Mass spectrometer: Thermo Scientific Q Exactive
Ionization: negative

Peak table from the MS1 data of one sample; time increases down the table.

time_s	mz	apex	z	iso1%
241	507.273	6.2e5	1	30
241	113.061	5.8e5	-	-
241	185.046	5.3e5	-	-
241	159.103	5.1e5	-	-
241	217.108	4.8e5	-	-
241	141.056	4.7e5	-	-
241	149.061	4.7e5	-	-
241	285.098	3.9e5	-	-
241	309.112	3.8e5	-	-
241	317.125	3.4e5	-	-
241	146.025	3.0e5	-	-
241	371.172	2.9e5	-	-
241	209.155	2.8e5	-	-
241	790.542	2.6e5	-	-
241	315.109	2.5e5	-	-
241	153.056	2.3e5	-	-
241	341.234	2.2e5	-	-
241	277.109	2.1e5	-	-
241	311.114	1.8e5	-	-
241	155.108	1.8e5	-	-
241	113.025	1.7e5	-	-
241	279.160	1.7e5	-	-
241	139.077	1.7e5	-	-
241	385.224	1.7e5	-	-
242	265.075	1.5e6	1	9
242	187.098	1.5e6	1	12
242	271.119	1.5e6	1	13
242	253.145	1.2e6	1	14
242	283.155	1.2e6	1	17
242	844.565	1.2e6	1	49
242	241.073	1.2e6	1	16
242	123.045	1.1e6	-	-
242	239.129	1.0e6	-	-
242	245.103	1.0e6	-	-
242	255.124	8.8e5	-	-
242	241.108	8.7e5	-	-
242	197.082	8.5e5	-	-
242	211.134	8.3e5	-	-
242	185.082	8.0e5	-	-
242	269.176	7.9e5	1	21
242	271.155	7.7e5	-	-
242	285.171	7.7e5	-	-
242	313.203	7.3e5	-	-
242	249.127	7.2e5	-	-
242	229.145	7.0e5	-	-
242	297.171	7.0e5	-	-
242	287.114	6.8e5	-	-
242	273.098	6.8e5	-	-
242	269.104	6.7e5	-	-
242	359.172	6.5e5	-	-
242	343.177	6.5e5	-	-
242	313.166	6.2e5	-	-
242	283.119	6.1e5	-	-
242	766.541	5.9e5	1	55
242	311.127	5.7e5	-	-
242	239.093	5.7e5	-	-
242	297.135	5.6e5	-	-
242	241.031	5.6e5	-	-
242	315.182	5.5e5	-	-
242	379.153	5.5e5	-	-
242	329.161	5.5e5	-	-
242	283.192	5.4e5	-	-
242	287.187	5.4e5	-	-
242	202.091	5.4e5	-	-
242	153.092	5.3e5	-	-
242	275.150	5.1e5	-	-
242	269.140	4.9e5	-	-
242	243.088	4.8e5	-	-
242	271.192	4.8e5	-	-
242	307.096	4.6e5	-	-
242	383.317	4.6e5	-	-
242	295.096	4.6e5	-	-
242	243.160	4.5e5	-	-
242	125.061	4.4e5	-	-
242	169.087	4.4e5	-	-
242	287.150	4.3e5	-	-
242	325.203	4.3e5	-	-
242	357.193	4.2e5	-	-
242	299.114	4.2e5	-	-
242	271.228	4.1e5	-	-
242	183.066	4.1e5	-	-
242	395.148	4.1e5	-	-
242	357.229	4.0e5	-	-
242	411.348	3.9e5	-	-
242	327.146	3.8e5	-	-
242	341.161	3.7e5	-	-
242	327.182	3.7e5	-	-
242	868.562	3.5e5	1	52
242	892.607	3.5e5	1	60
242	355.177	3.4e5	-	-
242	289.122	3.4e5	-	-
242	369.169	3.3e5	-	-
242	345.156	3.3e5	-	-
242	225.114	3.3e5	-	-
242	271.083	3.3e5	-	-
242	313.239	3.2e5	-	-
242	131.071	3.2e5	-	-
242	253.108	3.2e5	-	-
242	303.109	3.1e5	-	-
242	325.167	3.1e5	-	-
242	331.140	3.1e5	-	-
242	381.133	3.1e5	-	-
242	371.208	3.0e5	-	-
242	355.213	3.0e5	-	-
242	299.127	3.0e5	-	-
242	321.111	3.0e5	-	-
242	329.197	2.9e5	-	-
242	267.124	2.9e5	-	-
242	311.187	2.9e5	-	-
242	211.098	2.9e5	-	-
242	365.138	2.8e5	-	-
242	301.166	2.7e5	-	-
242	285.207	2.7e5	-	-
242	301.202	2.7e5	-	-
242	327.218	2.7e5	-	-
242	197.118	2.6e5	-	-
242	245.140	2.5e5	-	-
242	127.077	2.5e5	-	-
242	373.188	2.5e5	-	-
242	343.140	2.5e5	-	-
242	385.188	2.4e5	-	-
242	329.125	2.4e5	-	-
242	325.130	2.4e5	-	-
242	369.193	2.4e5	-	-
242	339.145	2.4e5	-	-
242	275.106	2.2e5	-	-
242	111.045	2.1e5	-	-
242	319.096	2.0e5	-	-
242	141.092	2.0e5	-	-
242	295.059	2.0e5	-	-
242	339.182	2.0e5	-	-
242	407.184	2.0e5	-	-
242	387.167	2.0e5	-	-
242	399.239	2.0e5	-	-
242	267.161	1.9e5	-	-
242	387.204	1.9e5	-	-
242	355.140	1.9e5	-	-
242	251.124	1.9e5	-	-
242	888.576	1.9e5	-	-
242	281.176	1.8e5	-	-
242	393.205	1.8e5	-	-
242	295.156	1.8e5	-	-
242	397.187	1.8e5	-	-
242	261.135	1.8e5	-	-
242	391.153	1.7e5	-	-
242	305.080	1.7e5	-	-
242	403.199	1.7e5	-	-
242	415.198	1.7e5	-	-
242	357.169	1.7e5	-	-
242	233.155	1.7e5	-	-
242	425.364	1.7e5	-	-
242	439.175	1.7e5	-	-
242	840.533	1.4e6	1	56
242	231.088	1.4e6	1	13
242	864.576	1.3e6	1	54
242	762.509	1.3e6	1	50
242	868.608	1.2e6	1	53
242	299.150	1.2e6	1	16
242	227.093	1.1e6	1	15
242	369.301	1.0e6	1	26
242	335.163	8.6e5	1	21
242	285.135	8.0e5	-	-
242	201.113	7.4e5	-	-
242	738.509	7.1e5	1	44
242	277.122	7.0e5	-	-
242	335.127	7.0e5	1	20
242	315.146	6.9e5	-	-
242	279.101	6.5e5	-	-
242	229.072	5.8e5	-	-
242	233.103	5.7e5	-	-
242	229.181	5.3e5	-	-
242	293.080	5.2e5	-	-
242	341.197	4.7e5	-	-
242	275.114	4.7e5	-	-
242	99.045	4.5e5	-	-
242	325.106	4.5e5	-	-
242	293.117	4.4e5	-	-
242	343.213	4.4e5	-	-
242	313.131	4.1e5	-	-
242	319.132	3.9e5	-	-
242	819.533	3.9e5	-	-
242	169.051	3.9e5	-	-
242	337.107	3.7e5	-	-
242	351.122	3.6e5	-	-
242	265.085	3.5e5	-	-
242	311.151	3.5e5	-	-
242	217.072	3.5e5	-	-
242	291.137	3.4e5	-	-
242	281.140	3.3e5	-	-
242	321.148	3.2e5	-	-
242	349.179	3.2e5	-	-
242	225.077	3.1e5	-	-
242	171.066	3.1e5	-	-
242	307.132	3.0e5	-	-
242	183.103	2.7e5	-	-
242	317.161	2.7e5	-	-
242	385.296	2.6e5	-	-
242	315.254	2.5e5	-	-
242	393.169	2.5e5	-	-
242	351.158	2.3e5	-	-
